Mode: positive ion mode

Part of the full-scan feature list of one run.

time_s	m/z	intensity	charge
247	563.011	6.0e4	-
247	670.017	5.9e4	-
247	562.013	5.9e4	3
247	555.676	5.3e4	-
247	676.397	5.2e4	1
247	678.824	4.8e4	-
247	566.846	4.4e4	-
247	839.750	4.4e4	-
247	674.021	4.4e4	-
247	676.194	4.3e4	-
247	679.420	4.3e4	-
247	568.537	4.1e4	-
247	665.216	3.7e4	-
247	679.599	3.7e4	-
247	560.343	3.6e4	-
247	678.599	3.1e4	-
247	567.327	3.0e4	-
247	562.823	3.0e4	2
247	686.601	3.0e4	-
247	687.001	2.6e4	-
247	685.596	2.2e4	-
248	571.361	6.2e4	2
248	568.858	5.9e4	-
248	848.782	5.7e4	2
248	848.023	5.2e4	2
248	569.036	5.2e4	-
248	685.201	5.0e4	-
248	583.841	4.7e4	-
248	684.999	4.0e4	-
248	691.630	4.0e4	-
248	692.626	3.9e4	-
248	577.334	3.6e4	-
248	688.820	3.6e4	-
248	575.681	3.6e4	-
248	581.836	3.1e4	-
248	855.519	2.8e4	-
248	680.399	2.3e4	-
248	569.349	5.7e4	-
248	569.177	5.2e4	3
248	859.035	5.0e4	2
